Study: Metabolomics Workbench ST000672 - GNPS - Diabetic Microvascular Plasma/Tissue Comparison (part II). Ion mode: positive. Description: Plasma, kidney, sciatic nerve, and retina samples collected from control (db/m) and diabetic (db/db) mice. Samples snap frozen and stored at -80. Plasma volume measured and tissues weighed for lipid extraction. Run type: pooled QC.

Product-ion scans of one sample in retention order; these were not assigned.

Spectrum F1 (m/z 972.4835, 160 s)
strong (>30%): 637.3021
medium (5-30%): 581.2403 638.3058 654.3293 972.4758
weak (<5%): 525.1766 582.2429 655.3314

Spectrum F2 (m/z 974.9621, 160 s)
strong (>30%): 637.3035 659.2859 974.9536
medium (5-30%): 581.2383 638.3062 644.3158 654.3301 660.2870
weak (<5%): 337.2928 582.2444 639.3116 643.3111 655.3330 966.4432

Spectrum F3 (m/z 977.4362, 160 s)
strong (>30%): 659.2857 977.4304
medium (5-30%): 660.2952
weak (<5%): 640.3136 659.7888

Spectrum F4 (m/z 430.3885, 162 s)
strong (>30%): 295.1931 296.1972
medium (5-30%): 100.1124 252.9799 313.9849 327.9638 370.2349 430.3842
weak (<5%): 98.9738 268.9698 311.3012 315.9969 353.1086 412.2594

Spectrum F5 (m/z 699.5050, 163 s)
strong (>30%): 295.1940 607.4562 625.4708 639.3133 699.5054
medium (5-30%): 369.2359 387.2390 461.2762 582.2402 583.2433 639.4863
weak (<5%): 527.1871 551.4371 637.2909

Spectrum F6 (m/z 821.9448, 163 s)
strong (>30%): 637.2943 654.3290 659.2807
medium (5-30%): 492.1742 581.2569 655.3422 656.8055 659.3195 760.4562
weak (<5%): 637.3384

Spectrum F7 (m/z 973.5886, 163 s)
strong (>30%): 643.3086 973.5864
medium (5-30%): 337.2939
weak (<5%): 353.2753 582.2543 617.1918 637.2868 637.3117 638.3105 643.4880 654.3281 661.3146 661.3483 853.5101

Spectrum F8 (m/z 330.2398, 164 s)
strong (>30%): 91.0551 149.0231 205.0863 313.1465 327.9663
medium (5-30%): 98.9836 239.0660 245.2205 312.3304
weak (<5%): 149.0436 268.9727 269.9776 313.2065 313.2724

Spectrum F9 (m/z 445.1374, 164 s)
strong (>30%): 312.9861
medium (5-30%): 192.9830 249.0865 254.9801 270.9790 310.9695 311.1834 326.9704 341.0241 383.0628 385.0770 386.9778 401.0018 427.1255

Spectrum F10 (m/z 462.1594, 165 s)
strong (>30%): 312.9845
medium (5-30%): 310.9669 326.9660 341.0144 383.0635 385.0773 427.1208
weak (<5%): 73.0481 179.0009 268.9788 272.9836 314.9927 327.0038 445.1284

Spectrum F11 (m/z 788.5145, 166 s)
strong (>30%): 458.2395 788.5170
medium (5-30%): 295.1940 321.2091 395.2455 432.2261
weak (<5%): 184.0739 369.2318 396.2551 429.2418 634.4778 715.4734 725.5266 726.5284

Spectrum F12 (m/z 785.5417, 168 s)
strong (>30%): 429.2542 455.2657 785.5513
medium (5-30%): 295.1919 321.2094 395.2461 633.4714 725.5224
weak (<5%): 184.0753 185.0803 369.2314 633.4421 633.4951 651.4800

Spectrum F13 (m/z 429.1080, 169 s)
strong (>30%): 295.1944 312.9847 326.9633
medium (5-30%): 73.0481 296.9228 310.9673 312.9375 341.0170 369.0553
weak (<5%): 59.0650 312.9622 324.9940 327.0008 328.9921

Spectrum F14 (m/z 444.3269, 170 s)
strong (>30%): 88.1118 327.9699 444.3324
medium (5-30%): 121.0617 252.9747 255.1040 268.9855 274.0189 313.2804 313.9872 315.1853 370.1923 409.1755 409.2354

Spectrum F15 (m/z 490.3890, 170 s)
strong (>30%): 100.1139 326.9647 327.9618 490.3830
medium (5-30%): 268.9785 295.2038 296.2027 312.9888 313.9800 329.9667 429.2789 430.2563 447.2804 472.1671

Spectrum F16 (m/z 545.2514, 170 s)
strong (>30%): 268.9795
medium (5-30%): 88.1144 100.1089 208.0337 358.0622 375.9635 375.9840 431.1422 468.1427 486.2635 486.3336

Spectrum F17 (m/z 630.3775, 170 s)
strong (>30%): 531.2742 630.3749
medium (5-30%): 100.1134 119.0870 397.2003 460.9494
weak (<5%): 133.0669 263.1237 307.1123 411.1779 446.9323 448.9716 492.9940 506.9698

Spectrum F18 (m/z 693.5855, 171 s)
strong (>30%): 337.2917 363.3093
medium (5-30%): 362.3093 693.5795
weak (<5%): 184.0730 337.2391 381.2722

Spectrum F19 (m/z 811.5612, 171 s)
strong (>30%): 321.2086 455.2701 811.5566
medium (5-30%): 184.0744 395.2430 659.4830 659.5011 751.5321
weak (<5%): 395.2859 677.4916 719.5291 751.3040 751.4408 751.5762

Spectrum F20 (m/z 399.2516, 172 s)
strong (>30%): 299.1649 338.9645 399.2473
medium (5-30%): 199.0725 225.0871 252.9761 256.9620 268.9795 312.9495 326.9677 326.9962
weak (<5%): 180.9825 270.9808 325.2031

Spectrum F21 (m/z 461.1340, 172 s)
strong (>30%): 326.9686 328.9569 379.2782 401.2497 426.3268 459.5048
medium (5-30%): 270.9994 271.9948 386.9670 388.9575 400.9753
weak (<5%): 88.1116

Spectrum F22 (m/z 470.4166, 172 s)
strong (>30%): 336.1828 410.2226 470.4214
medium (5-30%): 100.1117 392.2141 411.2524
weak (<5%): 88.1149 145.9793 268.9725 321.2067 327.9642 335.1111 392.2294 410.2653

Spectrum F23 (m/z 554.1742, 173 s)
strong (>30%): 355.0702 371.1017
medium (5-30%): 207.0325 223.0641 266.9991 281.0515 297.0826 519.1384 537.1495 554.1761
weak (<5%): 73.0491 341.0186 386.9722 445.1219

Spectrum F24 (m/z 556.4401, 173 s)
strong (>30%): 357.0692 371.1005 373.1008
medium (5-30%): 223.0640 225.0618 266.9986 268.9953 281.0513 283.0503 355.0680 356.0724 372.1030 539.1492 539.2576

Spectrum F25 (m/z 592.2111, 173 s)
strong (>30%): 100.1123 326.9640 592.2154
medium (5-30%): 88.1090 434.9003 464.2200 530.1799 532.0730 532.1804
weak (<5%): 83.0827

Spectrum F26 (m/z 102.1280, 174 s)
strong (>30%): 60.0477 60.0846 102.1299
weak (<5%): 58.0684 59.8997 72.0824 74.0982

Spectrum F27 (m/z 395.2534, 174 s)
strong (>30%): 321.2123 395.2576
medium (5-30%): 313.9886 335.2251
weak (<5%): 59.0648 110.9742 133.0883 268.9825 281.0087 312.1880 320.1838 334.9568 337.2955 378.3474

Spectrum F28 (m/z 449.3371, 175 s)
strong (>30%): 59.0638 326.9581 326.9747 386.9721 449.3399
medium (5-30%): 312.9541 313.9836 328.9690 366.2076 386.9866 388.9593 388.9789 402.9687 402.9931

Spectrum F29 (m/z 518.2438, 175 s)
strong (>30%): 268.9787 373.1005
medium (5-30%): 270.9940 286.9875 289.0046 313.0391 326.9709 331.0563 355.0895 483.2056 501.2122 501.2350 518.2368
weak (<5%): 111.1172

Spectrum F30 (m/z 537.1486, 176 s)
strong (>30%): 266.9986 281.0540 327.9671 355.0724 371.0985
medium (5-30%): 223.0660 326.9719 343.9924 387.9648 403.2104 477.2339 477.2535 520.1765 537.1522
